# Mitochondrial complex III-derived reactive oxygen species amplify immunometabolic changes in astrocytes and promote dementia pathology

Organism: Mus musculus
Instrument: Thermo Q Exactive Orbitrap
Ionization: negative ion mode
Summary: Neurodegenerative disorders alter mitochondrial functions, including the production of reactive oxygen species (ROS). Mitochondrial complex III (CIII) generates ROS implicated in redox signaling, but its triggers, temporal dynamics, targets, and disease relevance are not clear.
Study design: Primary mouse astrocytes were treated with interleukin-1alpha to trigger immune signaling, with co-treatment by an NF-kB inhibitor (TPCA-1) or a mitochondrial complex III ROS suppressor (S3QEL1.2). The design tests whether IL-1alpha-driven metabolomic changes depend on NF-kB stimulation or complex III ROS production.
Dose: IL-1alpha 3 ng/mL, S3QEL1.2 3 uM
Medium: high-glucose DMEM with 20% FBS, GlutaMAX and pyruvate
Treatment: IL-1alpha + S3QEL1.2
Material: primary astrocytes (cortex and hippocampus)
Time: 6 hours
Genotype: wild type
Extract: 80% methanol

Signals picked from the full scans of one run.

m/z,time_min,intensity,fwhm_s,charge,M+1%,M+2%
309.057,6.73,3.1e4,13,-,-,-
391.060,6.73,3.0e4,10,-,-,-
225.088,6.73,3.0e4,23,-,-,-
164.015,6.75,9.7e4,11,-,-,-
248.054,6.75,8.2e4,16,-,-,-
274.070,6.75,6.0e4,11,-,-,-
164.087,6.75,5.9e4,10,-,-,-
172.061,6.75,5.0e4,31,-,-,-
368.070,6.75,3.1e4,15,-,-,-
247.078,6.77,9.0e4,18,-,-,-
364.042,6.77,4.2e4,20,-,-,-
164.054,6.77,3.5e4,10,-,-,-
657.149,6.77,2.9e4,13,-,-,-
222.077,6.79,7.6e4,15,-,-,-
334.078,6.79,5.0e4,12,-,-,-
236.971,6.79,2.8e4,7,-,-,-
267.090,6.81,2.3e5,13,1,12,-
217.108,6.81,9.3e4,15,-,-,-
311.023,6.81,5.7e4,12,-,-,-
379.142,6.81,4.8e4,13,-,-,-
121.041,6.81,3.3e4,15,-,-,-
141.023,6.81,3.0e4,110,-,-,-
181.017,6.83,4.8e4,17,-,-,-
190.994,6.83,4.5e4,11,-,-,-
168.999,6.83,4.0e4,15,-,-,-
142.025,6.83,3.6e4,25,-,-,-
187.061,6.83,2.8e4,33,-,-,-
229.020,6.85,2.4e5,16,1,10,13
131.071,6.85,1.0e5,15,-,-,-
87.012,6.85,4.8e4,16,-,-,-
87.030,6.85,3.0e4,16,-,-,-
169.011,6.87,2.5e5,17,-,-,-
127.001,6.87,1.5e5,32,-,-,-
317.148,6.87,1.1e5,11,-,-,-
377.156,6.87,7.1e4,11,1,29,-
184.061,6.87,6.4e4,43,-,-,-
197.007,6.87,6.3e4,11,-,-,-
172.830,6.87,4.0e4,17,-,-,-
257.015,6.87,3.1e4,10,-,-,-
160.842,6.87,3.1e4,12,-,-,-
88.004,6.89,4.6e5,11,1,3,-
170.833,6.89,6.2e4,29,-,-,-
145.014,6.89,4.1e4,27,-,-,-
459.159,6.89,4.1e4,7,-,-,-
265.057,6.89,3.5e4,17,-,-,-
173.104,6.89,3.2e4,140,-,-,-
284.267,6.89,3.0e4,18,-,-,-
176.039,6.89,2.9e4,28,-,-,-
101.024,6.91,3.9e5,13,-,-,-
130.048,6.91,1.5e5,10,-,-,-
105.019,6.91,1.0e5,151,-,-,-
208.934,6.91,7.3e4,28,-,-,-
252.082,6.91,4.4e4,14,-,-,-
170.996,6.91,3.3e4,7,-,-,-
130.126,6.93,1.8e5,10,-,-,-
240.085,6.93,6.8e4,11,-,-,-
228.064,6.93,6.7e4,16,-,-,-
123.028,6.93,4.2e4,33,-,-,-
211.072,6.93,4.2e4,7,-,-,-
370.076,6.93,3.0e4,6,-,-,-
238.127,6.93,3.0e4,32,-,-,-
156.103,6.93,2.8e4,8,-,-,-
160.061,6.95,2.4e5,13,-,-,-
188.046,6.95,1.8e5,14,-,-,-
343.172,6.95,1.6e5,11,1,24,25
189.034,6.95,1.3e5,11,-,-,-
137.987,6.95,1.3e5,90,-,-,-
226.075,6.95,1.1e5,12,-,-,-
158.118,6.95,8.8e4,13,-,-,-
110.976,6.95,7.7e4,13,-,-,-
425.175,6.95,5.4e4,11,-,-,-
134.036,6.95,4.2e4,140,-,-,-
330.057,6.95,4.1e4,13,-,-,-
202.108,6.95,4.0e4,22,-,-,-
507.177,6.95,3.9e4,8,-,-,-
173.045,6.95,3.7e4,39,-,-,-
163.015,6.95,3.5e4,13,-,-,-
283.163,6.97,2.0e5,12,1,15,-
170.079,6.97,1.9e5,12,-,-,-
294.093,6.97,9.5e4,11,-,-,-
213.094,6.97,8.8e4,12,-,-,-
190.043,6.97,6.7e4,11,-,-,-
180.033,6.97,5.0e4,13,-,-,-
113.061,6.97,3.8e4,17,-,-,-
156.998,6.97,3.4e4,39,-,-,-
122.025,6.99,4.5e5,56,-,-,-
214.015,6.99,9.1e4,17,-,-,-
153.994,6.99,5.8e4,10,-,-,-
344.132,6.99,3.6e4,14,-,-,-
214.069,6.99,2.8e4,12,-,-,-
130.127,7.01,1.6e5,18,-,-,-
225.098,7.01,8.2e4,15,-,-,-
274.024,7.01,7.6e4,16,-,-,-
151.007,7.01,5.7e4,12,-,-,-
130.076,7.01,5.5e4,10,-,-,-
195.033,7.01,4.8e4,16,-,-,-
285.088,7.01,3.6e4,10,-,-,-
134.865,7.01,3.2e4,10,-,-,-
296.171,7.01,3.1e4,6,-,-,-
345.097,7.01,2.8e4,6,-,-,-
130.081,7.03,3.2e5,17,-,-,-
130.097,7.03,1.1e5,17,-,-,-
128.072,7.03,8.0e4,75,-,-,-
201.053,7.03,7.8e4,11,-,-,-
130.070,7.03,6.3e4,12,-,-,-
356.099,7.03,5.1e4,10,-,-,-
183.041,7.03,3.1e4,15,-,-,-
567.186,7.03,2.8e4,10,-,-,-
321.080,7.05,6.6e4,17,-,-,-
190.051,7.05,5.6e4,21,-,-,-
247.166,7.05,4.3e4,11,-,-,-
262.955,7.05,3.1e4,30,-,-,-
148.040,7.05,2.9e4,37,-,-,-
356.027,7.07,4.3e4,10,-,-,-
117.019,7.09,4.3e5,22,-,-,-
162.031,7.09,3.2e4,60,-,-,-
101.024,7.11,4.0e5,16,-,-,-
322.077,7.11,2.5e5,17,1,10,-
138.031,7.11,5.4e4,331,-,-,-
142.025,7.11,4.1e4,7,-,-,-
232.975,7.11,2.9e4,18,-,-,-
453.170,7.11,2.8e4,11,-,-,-
176.093,7.13,3.6e5,13,1,11,-
117.056,7.13,3.5e5,18,1,8,-
256.077,7.13,3.1e5,15,-,-,-
133.050,7.13,1.9e5,15,-,-,-
382.109,7.13,1.3e5,13,-,-,-
207.077,7.13,7.9e4,16,-,-,-
338.062,7.13,4.9e4,11,-,-,-
136.015,7.13,3.4e4,137,-,-,-
464.098,7.13,2.8e4,10,-,-,-
300.093,7.15,1.4e5,12,1,20,16
382.096,7.15,1.2e5,13,1,21,-
316.080,7.15,9.3e4,11,-,-,-
276.062,7.15,8.6e4,12,-,-,-
219.100,7.15,7.8e4,12,-,-,-
303.080,7.15,6.5e4,12,-,-,-
445.199,7.15,5.9e4,10,-,-,-
459.196,7.15,5.1e4,9,-,-,-
162.056,7.15,3.2e4,46,-,-,-
146.082,7.17,1.1e5,16,-,-,-
255.083,7.17,9.7e4,13,-,-,-
360.115,7.17,4.5e4,10,-,-,-
322.087,7.17,4.4e4,9,-,-,-
168.041,7.17,3.3e4,19,-,-,-
118.023,7.17,3.1e4,59,-,-,-
357.101,7.19,4.0e4,13,-,-,-
257.080,7.19,3.8e4,15,-,-,-
175.061,7.19,3.6e4,23,-,-,-
431.188,7.19,2.9e4,11,-,-,-
267.073,7.22,4.3e5,15,1,12,-
244.099,7.22,7.3e4,16,-,-,-
201.015,7.22,2.8e4,28,-,-,-
349.076,7.24,4.4e4,16,-,-,-
188.056,7.24,4.0e4,41,-,-,-
155.035,7.24,3.1e4,79,-,-,-
227.092,7.26,4.9e4,20,-,-,-
180.041,7.26,3.6e4,18,-,-,-
138.970,7.26,3.2e4,6,-,-,-
130.097,7.28,9.3e4,7,-,-,-
174.077,7.28,4.5e4,10,-,-,-
485.183,7.28,3.8e4,15,-,-,-
142.026,7.28,3.3e4,41,-,-,-
139.040,7.28,3.2e4,70,-,-,-
134.047,7.30,3.5e5,12,-,-,-
218.054,7.30,8.3e4,11,-,-,-
190.043,7.30,5.8e4,15,-,-,-
114.936,7.30,4.0e4,23,-,-,-
300.057,7.30,3.1e4,8,-,-,-
197.057,7.30,2.9e4,59,-,-,-
156.912,7.32,1.7e5,5,-,-,-
188.046,7.32,1.7e5,18,-,-,-
170.079,7.32,1.7e5,15,-,-,-
343.172,7.32,1.5e5,12,-,-,-
158.910,7.32,8.1e4,6,-,-,-
344.174,7.32,5.9e4,8,-,-,-
194.906,7.32,5.8e4,45,-,-,-
112.922,7.32,5.0e4,31,-,-,-
267.090,7.32,3.7e4,8,-,-,-
132.868,7.32,3.6e4,20,-,-,-
214.070,7.32,3.3e4,13,-,-,-
376.096,7.32,3.3e4,10,-,-,-
168.066,7.32,3.2e4,10,-,-,-
283.164,7.34,1.7e5,15,1,14,-
226.075,7.34,8.7e4,12,-,-,-
425.175,7.34,7.1e4,11,-,-,-
228.064,7.34,5.7e4,15,-,-,-
131.096,7.34,4.1e4,7,-,-,-
133.095,7.34,3.6e4,17,-,-,-
567.186,7.34,3.6e4,15,-,-,-
278.063,7.34,3.5e4,7,-,-,-
194.046,7.34,3.3e4,19,-,-,-
354.102,7.36,4.1e5,20,1,19,16
121.050,7.36,3.7e5,4,-,-,-
130.098,7.36,1.0e5,7,-,-,-
294.093,7.36,9.1e4,13,-,-,-
130.075,7.36,8.7e4,10,-,-,-
310.054,7.36,3.6e4,12,-,-,-
252.082,7.36,3.6e4,15,-,-,-
138.056,7.36,3.3e4,56,-,-,-
